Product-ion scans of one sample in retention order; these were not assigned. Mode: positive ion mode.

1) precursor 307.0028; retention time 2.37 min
[145.0594, 55] [185.0394, 83] [196.9925, 43]
[204.8815, 71] [205.1756, 45] [211.1431, 55]
[226.9796, 67] [247.9828, 78] [254.9807, 38]
[255.0984, 55] [258.8622, 38] [280.2142, 81]
[286.9656, 50] [288.1301, 95] [289.1447, 62]
[290.0308, 36] [305.0836, 43] [307.0060, 1000]

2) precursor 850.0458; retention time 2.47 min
[110.0730, 62] [192.1035, 89] [200.1303, 62]
[334.1507, 70] [364.1470, 68] [397.1171, 72]
[415.0936, 74] [508.1181, 55] [543.9674, 117]
[600.9407, 68] [675.9814, 130] [716.3698, 55]
[725.1433, 60] [737.8972, 96] [800.9850, 57]
[808.0009, 1000] [808.9980, 119] [832.2966, 60]
[846.6624, 78] [846.8304, 60] [848.2684, 59]
[850.0374, 325]

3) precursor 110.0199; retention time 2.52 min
[77.9989, 216] [82.9950, 190] [87.0048, 1000]
[96.0071, 255] [97.0046, 150] [98.0047, 222]
[100.0245, 248] [105.0135, 183]

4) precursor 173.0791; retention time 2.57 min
[82.0119, 103] [84.9578, 118] [99.0296, 138]
[104.0115, 118] [113.0219, 113] [122.0180, 54]
[131.0201, 89] [133.9333, 74] [136.9332, 133]
[148.0100, 148] [148.9767, 123] [149.9393, 345]
[150.0138, 936] [151.9426, 163] [155.0909, 108]
[162.0053, 133] [168.9526, 138] [173.0780, 1000]

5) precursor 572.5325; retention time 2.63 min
[101.0786, 146] [129.0448, 128] [129.1014, 173]
[149.0097, 142] [255.0659, 146] [323.6557, 142]
[324.1161, 150] [347.0509, 159] [394.2383, 137]
[438.1763, 159] [454.1537, 195] [456.7186, 146]
[487.2304, 133] [488.2813, 146] [516.1640, 137]
[518.9760, 159] [526.5083, 1000] [527.0140, 743]
[529.0013, 159] [535.4931, 212] [570.0106, 199]
[570.6721, 164]

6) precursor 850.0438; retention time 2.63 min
[183.9512, 60] [186.1433, 69] [195.1137, 65]
[212.9167, 58] [232.1797, 67] [248.9140, 78]
[276.1565, 69] [415.1184, 62] [490.3549, 55]
[549.0870, 60] [551.9840, 56] [651.1118, 56]
[651.5378, 62] [684.2983, 87] [700.1297, 56]
[736.5381, 84] [808.0017, 1000] [809.0094, 184]
[818.3370, 80] [846.8686, 64] [848.0010, 73]
[850.0452, 249]

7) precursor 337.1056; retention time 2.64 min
[163.0184, 79] [163.1447, 63] [174.9967, 55]
[179.0288, 92] [206.9686, 86] [209.0146, 63]
[219.1040, 81] [223.0332, 65] [232.1133, 47]
[255.0637, 105] [262.9990, 76] [263.0333, 63]
[269.0187, 105] [278.0689, 60] [281.0999, 55]
[283.9279, 86] [292.8656, 52] [305.7887, 65]
[312.1244, 65] [319.9115, 50] [335.1609, 55]
[337.1031, 1000]

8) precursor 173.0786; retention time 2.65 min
[115.0404, 126] [122.0071, 111] [131.9340, 79]
[132.0026, 186] [143.9944, 91] [149.9379, 138]
[150.0153, 1000] [151.0301, 142] [158.0152, 130]
[167.9331, 91] [169.0637, 134] [173.0793, 723]

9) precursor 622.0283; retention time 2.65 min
[136.0818, 39] [156.0851, 21] [224.9799, 33]
[245.9361, 40] [254.9261, 25] [274.9300, 20]
[293.0778, 22] [322.1469, 24] [351.9618, 24]
[371.9691, 28] [393.9712, 29] [415.9819, 23]
[455.9918, 24] [465.9209, 20] [527.5084, 25]
[540.0164, 107] [558.0175, 48] [588.0728, 35]
[589.5456, 36] [597.2916, 23] [619.9938, 20]
[622.0303, 1000]

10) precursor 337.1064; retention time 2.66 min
[123.0845, 64] [133.9779, 83] [138.0513, 73]
[151.0058, 64] [165.0111, 86] [183.1060, 89]
[190.9520, 108] [197.9803, 64] [201.0081, 89]
[233.0794, 64] [255.0621, 162] [256.0741, 92]
[262.9984, 73] [263.0228, 70] [264.9396, 64]
[265.0818, 67] [276.0582, 83] [287.9647, 99]
[306.3209, 61] [307.0649, 61] [334.9982, 64]
[337.1051, 1000]

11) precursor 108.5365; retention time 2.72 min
[87.0053, 919] [93.0198, 648] [95.9693, 1000]
[96.0067, 865] [97.9669, 648]

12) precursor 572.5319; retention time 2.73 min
[86.0957, 232] [115.0376, 94] [129.1056, 112]
[131.0016, 88] [167.0221, 121] [185.0945, 147]
[251.2276, 118] [278.1232, 97] [431.0307, 88]
[442.5025, 141] [451.4888, 100] [466.9947, 88]
[485.1344, 126] [526.4579, 129] [526.5103, 1000]
[527.0100, 662] [527.1673, 103] [527.5123, 103]
[531.8902, 100] [535.5021, 126] [549.0307, 88]
[557.2937, 97]

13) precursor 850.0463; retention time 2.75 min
[197.1232, 60] [205.1021, 69] [227.1115, 67]
[243.1432, 67] [276.0319, 62] [346.9736, 62]
[347.9357, 67] [468.2065, 107] [603.0025, 65]
[629.9401, 71] [632.3345, 71] [653.7629, 76]
[655.9905, 69] [675.9818, 116] [678.2980, 69]
[693.9985, 69] [734.6586, 71] [773.4149, 78]
[777.9146, 87] [788.6699, 114] [808.0033, 1000]
[809.0134, 80]

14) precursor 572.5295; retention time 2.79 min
[131.0012, 248] [141.1075, 147] [167.0274, 170]
[187.9843, 142] [187.9984, 165] [201.1252, 362]
[291.9769, 147] [327.0604, 138] [336.9626, 119]
[341.0875, 119] [397.2444, 119] [416.6639, 128]
[455.2783, 142] [509.1247, 128] [515.9633, 156]
[526.5053, 1000] [527.0101, 661] [528.9893, 138]
[550.2012, 151] [550.4482, 170] [553.1439, 142]
[555.8749, 165]

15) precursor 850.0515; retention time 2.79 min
[149.0136, 73] [186.1242, 126] [261.1265, 75]
[318.9717, 66] [333.9845, 64] [454.8704, 73]
[462.8008, 64] [519.8346, 64] [519.9082, 95]
[537.9141, 68] [541.0117, 71] [653.8203, 71]
[675.9971, 97] [773.8953, 77] [807.5334, 64]
[807.9127, 135] [808.0121, 1000] [809.0021, 124]
[842.3975, 82] [846.3865, 141] [847.1545, 75]
[850.0549, 366]

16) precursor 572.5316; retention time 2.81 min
[130.9963, 99] [187.9757, 81] [213.0905, 123]
[231.0463, 84] [301.1226, 89] [310.8687, 91]
[330.9037, 76] [344.1852, 84] [369.0687, 76]
[369.1983, 94] [387.0308, 94] [402.9441, 115]
[439.4462, 144] [439.7181, 81] [450.4332, 104]
[451.9859, 102] [525.8519, 91] [526.5111, 1000]
[527.0119, 162] [527.1576, 81] [570.1361, 91]
[570.6671, 99]

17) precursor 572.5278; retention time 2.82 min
[131.0016, 89] [149.0172, 116] [164.9813, 113]
[245.0646, 104] [246.1288, 122] [263.9660, 92]
[297.3626, 113] [311.9185, 95] [321.2078, 110]
[401.2228, 107] [453.9496, 101] [464.0184, 92]
[491.2355, 107] [501.5547, 110] [525.5211, 107]
[526.5103, 1000] [526.7239, 122] [527.0084, 104]
[528.6508, 98] [540.5601, 101] [542.8436, 101]
[569.6434, 92]

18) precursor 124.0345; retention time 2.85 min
[79.0548, 1000] [85.9190, 519] [106.0279, 852]
[113.9664, 852]

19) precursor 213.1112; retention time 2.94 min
[76.0213, 117] [84.9593, 73] [143.9983, 190]
[149.0090, 89] [149.9440, 157] [170.9658, 73]
[177.1245, 101] [178.0059, 117] [184.9937, 85]
[188.9898, 89] [197.0628, 101] [210.9843, 121]
[213.1115, 1000]

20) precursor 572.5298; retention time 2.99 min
[86.0965, 171] [149.0115, 217] [187.1136, 113]
[229.1299, 110] [247.9344, 168] [249.9840, 110]
[348.8513, 130] [391.9404, 107] [394.2888, 107]
[411.2982, 104] [464.8610, 110] [474.2627, 110]
[481.0062, 110] [502.0011, 107] [526.5097, 1000]
[527.0121, 121] [535.5201, 130] [563.2980, 136]
[565.9609, 171] [566.2986, 121] [569.6464, 116]
[570.4915, 107]

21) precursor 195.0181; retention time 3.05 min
[133.0871, 634] [135.0423, 934] [147.9753, 767]
[149.0071, 533] [153.0163, 734] [155.0748, 700]
[156.0601, 1000] [157.8986, 400] [172.9818, 667]
[186.0296, 833] [188.9450, 667]

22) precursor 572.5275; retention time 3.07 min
[86.0965, 180] [129.1005, 320] [149.0076, 152]
[227.1156, 148] [229.9204, 156] [358.9056, 160]
[414.1389, 131] [432.1803, 180] [449.0185, 131]
[452.9495, 164] [481.1322, 131] [513.5339, 152]
[519.5240, 229] [519.9821, 143] [523.6659, 139]
[526.5035, 1000] [527.0176, 213] [544.1400, 135]
[552.2323, 131] [558.3212, 148] [561.5132, 254]
[568.1697, 156]

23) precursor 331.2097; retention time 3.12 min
[127.1184, 64] [145.0525, 53] [149.0596, 45]
[150.0627, 53] [169.0103, 47] [204.0747, 51]
[209.9700, 45] [216.9538, 66] [220.1004, 113]
[236.9782, 58] [237.9819, 49] [248.0036, 53]
[254.9594, 53] [257.0894, 47] [261.0129, 49]
[263.0828, 45] [274.0866, 53] [281.9254, 74]
[308.9338, 53] [329.1929, 261] [329.2420, 62]
[331.2097, 1000]

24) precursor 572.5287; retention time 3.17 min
[111.0779, 95] [136.0770, 113] [149.0127, 138]
[171.0785, 104] [184.0036, 89] [210.0677, 95]
[251.0476, 89] [278.9834, 98] [294.1608, 101]
[297.0054, 98] [333.9552, 101] [351.0780, 104]
[375.4601, 95] [380.1044, 101] [442.6800, 101]
[465.9542, 122] [521.5910, 156] [526.5124, 1000]
[527.0090, 266] [568.8906, 104] [569.8781, 101]
[570.6757, 141]

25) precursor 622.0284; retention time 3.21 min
[189.0920, 27] [246.9224, 30] [267.9511, 27]
[269.9383, 30] [270.9241, 32] [289.9309, 40]
[309.9540, 32] [311.0799, 109] [331.9508, 39]
[333.0607, 27] [366.2645, 29] [385.0410, 29]
[460.2164, 36] [477.9868, 32] [540.0104, 107]
[550.0389, 28] [558.0250, 56] [574.9590, 32]
[603.5311, 30] [618.7441, 35] [619.7720, 33]
[622.0278, 1000]

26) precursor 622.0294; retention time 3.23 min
[156.0780, 77] [226.1636, 27] [245.9379, 46]
[289.9390, 29] [311.0819, 239] [312.0803, 40]
[313.0827, 28] [331.9561, 40] [351.9711, 34]
[385.0459, 43] [393.9844, 39] [415.9704, 43]
[443.2928, 32] [455.9856, 56] [507.9500, 32]
[535.5222, 26] [540.0170, 48] [544.6340, 25]
[592.4194, 26] [603.9667, 27] [610.2755, 27]
[622.0266, 1000]

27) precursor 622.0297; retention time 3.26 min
[147.8428, 29] [245.9371, 41] [247.9360, 38]
[257.1051, 25] [274.9355, 30] [310.0169, 20]
[315.6832, 22] [331.9557, 30] [343.2210, 30]
[393.9765, 38] [413.9747, 47] [415.9773, 23]
[476.0080, 32] [477.9859, 32] [498.9445, 25]
[504.9672, 30] [540.0098, 111] [543.9534, 27]
[558.0166, 48] [559.0314, 32] [572.7860, 23]
[622.0300, 1000]

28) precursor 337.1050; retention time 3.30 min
[131.0015, 83] [136.0640, 64] [149.0177, 83]
[158.0155, 83] [159.0240, 61] [180.9874, 123]
[191.0212, 61] [191.0471, 89] [197.0391, 74]
[200.9653, 92] [205.0378, 80] [209.0197, 132]
[211.0324, 101] [219.9895, 74] [223.9600, 95]
[228.1114, 120] [261.0045, 86] [308.2097, 71]
[316.9935, 71] [317.0656, 68] [322.9688, 71]
[337.1044, 1000]

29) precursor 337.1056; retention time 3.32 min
[85.0248, 93] [120.9656, 76] [134.1670, 48]
[142.0326, 55] [169.0071, 59] [173.0101, 66]
[206.9637, 69] [212.8630, 86] [229.9616, 121]
[239.9958, 97] [249.0884, 100] [250.0031, 100]
[251.9770, 86] [262.9510, 118] [263.0066, 73]
[283.9912, 100] [293.0213, 52] [293.9865, 69]
[314.9670, 62] [327.1661, 86] [335.1614, 48]
[337.1033, 1000]

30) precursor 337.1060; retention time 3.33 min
[101.0620, 89] [151.0078, 68] [165.0238, 78]
[172.0056, 132] [174.9986, 189] [176.9998, 68]
[178.9958, 114] [179.0995, 71] [193.9889, 132]
[197.0120, 93] [207.8951, 68] [209.0302, 146]
[217.0968, 93] [229.9669, 89] [255.1644, 89]
[278.9957, 93] [285.1211, 85] [313.2041, 78]
[319.2850, 78] [328.9612, 93] [331.2181, 107]
[337.1055, 1000]

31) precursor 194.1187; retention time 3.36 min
[105.0715, 47] [115.0151, 134] [121.0320, 87]
[122.9991, 103] [135.0469, 466] [136.0478, 103]
[157.0555, 79] [164.9635, 91] [166.0208, 138]
[172.9762, 51] [174.9683, 87] [176.0281, 134]
[184.9843, 67] [194.1182, 1000]

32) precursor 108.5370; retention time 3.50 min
[88.9486, 213] [95.0129, 1000] [96.0061, 574]

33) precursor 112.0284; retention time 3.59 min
[79.0190, 221] [84.0161, 69] [89.0224, 97]
[90.0134, 93] [93.0197, 184] [97.0106, 106]
[97.0299, 296] [100.0383, 122] [102.0292, 97]
[106.0308, 87] [109.0396, 137] [112.0279, 1000]

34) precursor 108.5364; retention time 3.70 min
[86.0064, 413] [87.0038, 1000] [96.0103, 262]
[97.0128, 188] [99.0129, 513]

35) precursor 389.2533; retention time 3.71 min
[127.0065, 64] [150.9764, 74] [152.1123, 64]
[177.0388, 52] [181.9760, 111] [195.0472, 59]
[206.9738, 59] [224.8854, 54] [244.9162, 59]
[250.9826, 54] [277.0666, 66] [316.9507, 59]
[328.9406, 54] [331.2169, 57] [341.1273, 54]
[342.9461, 61] [356.9498, 66] [366.3418, 69]
[371.2630, 79] [373.1135, 64] [386.0971, 69]
[389.2509, 1000]

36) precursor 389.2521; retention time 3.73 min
[149.0080, 79] [193.1165, 54] [196.9516, 61]
[207.0281, 71] [214.8954, 74] [247.0459, 64]
[264.9669, 59] [287.0098, 92] [331.2208, 168]
[333.3542, 61] [343.6749, 92] [347.0883, 66]
[350.2653, 97] [364.8365, 59] [366.9345, 82]
[378.9897, 61] [386.9391, 59] [387.1251, 69]
[387.2380, 199] [387.2936, 117] [387.3215, 59]
[389.2504, 1000]

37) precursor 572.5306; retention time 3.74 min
[95.0094, 67] [149.0179, 162] [207.1397, 109]
[268.9251, 84] [270.9144, 67] [295.9853, 73]
[332.9135, 70] [335.9529, 81] [338.9529, 84]
[342.1850, 76] [397.4811, 70] [497.1240, 84]
[508.9315, 106] [526.4402, 87] [526.5041, 1000]
[527.0019, 219] [535.5151, 132] [542.5046, 104]
[553.3499, 98] [556.5219, 70] [565.9752, 109]
[569.3351, 90]

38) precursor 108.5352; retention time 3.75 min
[77.9981, 173] [95.0110, 119] [95.5089, 49]
[97.5154, 128] [98.5124, 1000]

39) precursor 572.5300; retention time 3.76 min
[97.0282, 95] [110.0716, 74] [130.9890, 87]
[149.0109, 71] [167.0275, 101] [184.0762, 74]
[239.0430, 79] [335.0008, 74] [349.0539, 90]
[395.4448, 106] [446.8433, 84] [451.4950, 82]
[459.7078, 76] [468.0118, 87] [498.1733, 74]
[526.4254, 71] [526.5034, 1000] [526.7382, 90]
[527.0200, 131] [527.5275, 76] [569.0128, 87]
[570.6712, 136]

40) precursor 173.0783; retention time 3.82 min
[131.9290, 123] [132.0031, 208] [146.9919, 42]
[149.9400, 81] [150.0150, 1000] [173.0787, 468]

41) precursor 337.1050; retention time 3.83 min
[83.0872, 65] [97.0988, 77] [104.9992, 58]
[115.0775, 65] [128.8900, 65] [198.0170, 95]
[210.9067, 62] [219.0263, 86] [222.9588, 62]
[227.1284, 71] [263.2365, 71] [271.1335, 71]
[272.8635, 77] [293.0042, 74] [294.2332, 74]
[299.1263, 108] [303.0022, 98] [312.9388, 62]
[321.2520, 132] [333.2291, 62] [335.1646, 68]
[337.1075, 1000]

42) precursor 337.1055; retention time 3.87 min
[151.0122, 89] [159.0001, 82] [167.0257, 53]
[172.0129, 112] [193.0065, 66] [199.1471, 76]
[201.9206, 59] [208.9767, 118] [220.9926, 82]
[242.8999, 62] [246.9130, 102] [248.9707, 148]
[258.9684, 66] [263.0123, 118] [278.9662, 99]
[288.9679, 66] [298.0875, 132] [310.8922, 112]
[316.7892, 89] [318.2217, 53] [320.2539, 53]
[337.1064, 1000]

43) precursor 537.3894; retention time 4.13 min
[110.1091, 76] [140.0658, 113] [159.0699, 83]
[209.9583, 64] [232.9490, 74] [255.8625, 64]
[271.8960, 59] [337.2489, 85] [358.9020, 59]
[360.9694, 102] [395.4846, 62] [424.4749, 89]
[430.9743, 70] [444.0182, 64] [444.9171, 59]
[459.9536, 74] [482.7568, 76] [483.3604, 212]
[484.3665, 87] [501.3758, 102] [507.4460, 68]
[537.3838, 1000]

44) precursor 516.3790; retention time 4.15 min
[124.0867, 78] [145.1067, 70] [171.0851, 70]
[278.9658, 68] [282.8807, 83] [286.9703, 81]
[323.9224, 91] [329.0005, 91] [366.9186, 70]
[380.6725, 83] [380.9581, 68] [393.9496, 96]
[412.3182, 112] [420.9279, 88] [430.3349, 94]
[441.7653, 86] [462.3459, 151] [464.9696, 107]
[490.9428, 70] [498.3627, 86] [514.0445, 91]
[516.3794, 1000]

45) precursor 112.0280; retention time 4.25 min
[79.0669, 117] [84.0156, 284] [87.9994, 100]
[90.0184, 109] [91.0215, 146] [93.0206, 105]
[96.9894, 138] [97.0102, 130] [100.0313, 117]
[101.0273, 138] [109.1047, 50] [112.0287, 1000]

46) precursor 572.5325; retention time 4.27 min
[131.0017, 121] [173.1337, 62] [187.9937, 99]
[201.1062, 59] [336.9661, 77] [391.0419, 62]
[395.4799, 62] [399.1333, 75] [455.4536, 83]
[464.7155, 101] [471.8710, 83] [494.2216, 64]
[510.0754, 70] [517.5551, 73] [526.4348, 112]
[526.5074, 1000] [527.0054, 240] [527.7495, 66]
[547.0118, 152] [552.3455, 68] [554.9800, 73]
[565.9641, 77]

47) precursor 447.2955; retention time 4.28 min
[147.1190, 45] [150.0443, 56] [181.0479, 43]
[182.8812, 61] [192.8886, 54] [226.0224, 43]
[236.8653, 36] [240.9017, 40] [245.9733, 47]
[269.0695, 68] [299.1499, 38] [315.9506, 77]
[316.9815, 38] [350.0105, 58] [362.0405, 38]
[386.7313, 58] [387.4463, 61] [391.2460, 52]
[428.2793, 40] [441.1691, 63] [443.1021, 38]
[447.2941, 1000]

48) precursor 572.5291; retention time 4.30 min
[98.9742, 100] [122.0181, 123] [140.0686, 149]
[144.0630, 107] [164.9803, 107] [167.0228, 230]
[209.0410, 111] [307.9608, 107] [314.9546, 111]
[341.1231, 107] [359.9899, 103] [360.4156, 123]
[423.2398, 119] [449.8311, 103] [456.6919, 115]
[461.4258, 146] [475.7464, 103] [499.0648, 123]
[501.0391, 123] [526.5043, 1000] [537.2025, 119]
[569.6246, 146]

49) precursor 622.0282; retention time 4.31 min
[129.1041, 28] [229.9223, 23] [243.9365, 25]
[244.9307, 28] [269.9377, 44] [274.9343, 28]
[287.9482, 28] [289.9452, 22] [308.0796, 30]
[309.9529, 23] [329.9587, 22] [363.9229, 21]
[393.9688, 45] [394.9808, 25] [413.9724, 28]
[451.9184, 27] [475.9985, 63] [539.9416, 26]
[540.0052, 113] [558.0081, 67] [609.0058, 26]
[622.0280, 1000]

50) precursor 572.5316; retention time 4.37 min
[115.9502, 82] [129.1068, 133] [149.0121, 180]
[167.0242, 184] [169.1315, 116] [184.9430, 95]
[193.9083, 95] [238.9554, 95] [251.1540, 109]
[270.9199, 102] [359.9655, 105] [392.2341, 82]
[420.2668, 88] [434.4588, 85] [510.5562, 92]
[510.9356, 105] [517.0643, 85] [526.5106, 1000]
[527.0126, 544] [552.2971, 116] [569.3110, 88]
[570.3452, 156]

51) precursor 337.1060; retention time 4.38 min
[101.0596, 61] [153.0127, 74] [169.1217, 50]
[187.0290, 58] [191.1751, 66] [199.1551, 90]
[209.9244, 53] [233.1540, 66] [235.1701, 40]
[239.0450, 66] [259.0346, 63] [263.0039, 113]
[280.9340, 58] [300.1207, 79] [300.9689, 50]
[301.9901, 53] [309.9050, 61] [318.2839, 42]
[321.2412, 45] [325.7018, 55] [335.2136, 55]
[337.1074, 1000]

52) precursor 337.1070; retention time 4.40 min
[81.0693, 72] [149.0099, 62] [157.1583, 69]
[161.1313, 49] [164.0828, 49] [171.1158, 57]
[199.8786, 77] [202.9532, 77] [209.1131, 57]
[211.9479, 62] [229.0627, 67] [239.9892, 59]
[251.9737, 74] [263.0072, 54] [266.1711, 54]
[278.9757, 72] [284.0209, 79] [288.9704, 57]
[308.1019, 69] [323.2764, 64] [335.1102, 104]
[337.1076, 1000]

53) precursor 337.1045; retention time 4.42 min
[124.1139, 70] [128.9861, 68] [167.0208, 131]
[168.9848, 60] [177.9828, 60] [184.0767, 65]
[202.0360, 50] [218.2092, 58] [219.0097, 68]
[219.1742, 58] [222.0271, 121] [227.1069, 50]
[234.0936, 63] [235.0506, 65] [278.2210, 55]
[289.0098, 108] [290.9762, 63] [301.2150, 55]
[320.1893, 58] [330.9880, 78] [335.2201, 60]
[337.1059, 1000]

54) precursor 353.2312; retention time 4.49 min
[85.0997, 34] [131.0009, 32] [145.0935, 41]
[147.0427, 40] [149.0206, 47] [159.1177, 47]
[200.1603, 44] [237.1013, 37] [251.0111, 50]
[251.8800, 55] [259.0004, 35] [259.2079, 63]
[265.1252, 40] [279.0836, 43] [279.1535, 47]
[294.0278, 37] [300.1127, 66] [317.2433, 38]
[319.6651, 31] [347.9988, 35] [351.2104, 115]
[353.2314, 1000]

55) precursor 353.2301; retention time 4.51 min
[147.1185, 66] [203.1113, 110] [219.9900, 110]
[223.0453, 56] [224.9406, 94] [232.9673, 129]
[238.0396, 69] [248.1715, 72] [249.0076, 81]
[251.9889, 75] [256.9950, 69] [261.0417, 60]
[263.0970, 78] [278.9446, 60] [287.2617, 72]
[295.9896, 72] [305.1101, 78] [314.1020, 63]
[345.6803, 94] [348.1939, 116] [351.2180, 69]
[353.2323, 1000]

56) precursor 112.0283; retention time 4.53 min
[90.0156, 97] [93.0205, 191] [97.0345, 125]
[98.0034, 140] [106.0145, 109] [109.0344, 245]
[112.0287, 1000]

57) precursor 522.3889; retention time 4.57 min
[145.0997, 90] [159.1088, 85] [199.1449, 102]
[214.9900, 92] [250.8965, 90] [278.9302, 104]
[319.2479, 97] [329.9687, 75] [335.1934, 87]
[340.8302, 80] [426.3514, 142] [443.1044, 80]
[446.1071, 107] [450.9703, 82] [451.3346, 299]
[452.3459, 167] [487.3788, 102] [498.4972, 303]
[504.3907, 85] [505.3648, 90] [508.5074, 82]
[522.3942, 1000]

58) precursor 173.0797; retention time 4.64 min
[85.9629, 112] [122.0166, 117] [132.0036, 354]
[149.9504, 224] [150.0125, 798] [151.9358, 85]
[155.1079, 90] [162.0045, 157] [167.9553, 85]
[173.0789, 1000]

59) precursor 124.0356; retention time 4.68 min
[78.0321, 393] [84.9609, 1000] [113.9604, 589]

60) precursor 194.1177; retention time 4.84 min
[88.9668, 41] [89.0504, 80] [111.9946, 58]
[131.0016, 144] [135.0419, 155] [147.0288, 83]
[153.0142, 41] [164.9860, 77] [166.9876, 69]
[167.0207, 69] [170.0116, 80] [174.9991, 69]
[176.0348, 44] [177.0035, 55] [177.0875, 58]
[190.9881, 64] [194.1199, 1000]

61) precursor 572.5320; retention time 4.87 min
[263.0530, 150] [279.9579, 129] [289.9318, 137]
[292.9943, 133] [321.9203, 133] [342.8602, 124]
[396.2777, 159] [412.1696, 112] [413.1497, 137]
[433.0699, 167] [445.0994, 116] [451.0023, 137]
[456.0777, 112] [507.5023, 142] [508.0362, 133]
[526.5145, 1000] [526.5566, 202] [526.9955, 180]
[531.9892, 112] [539.3015, 202] [551.0900, 116]
[565.9651, 129]

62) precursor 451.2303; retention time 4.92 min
[170.1019, 107] [173.9646, 103] [185.0771, 99]
[207.9972, 123] [222.9834, 111] [223.9672, 123]
[232.9754, 103] [241.0270, 119] [242.9446, 119]
[258.8961, 119] [265.9614, 136] [275.2690, 161]
[285.8928, 156] [341.9218, 173] [381.0249, 123]
[389.0071, 198] [393.1135, 140] [406.9734, 111]
[409.2325, 103] [411.2426, 123] [447.0037, 128]
[451.2264, 1000]

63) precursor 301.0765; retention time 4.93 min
[156.0430, 92] [161.0989, 92] [169.0328, 104]
[173.1322, 84] [192.9859, 108] [193.2376, 120]
[202.9173, 92] [205.0353, 84] [211.0520, 48]
[215.0023, 88] [231.0561, 68] [234.0155, 60]
[236.0749, 163] [258.1266, 44] [277.0164, 92]
[283.0116, 80] [283.2461, 104] [298.0167, 52]
[299.1822, 72] [299.2872, 139] [301.0775, 1000]

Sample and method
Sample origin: Mus musculus
Instrument: Bruker impact HD (Q-TOF)
Material: maternal small intestine
Time: embryonic day 17.5
Dataset: Maternal and fetal metabolites during MIA (mouse) Streptomycin/control E17.5
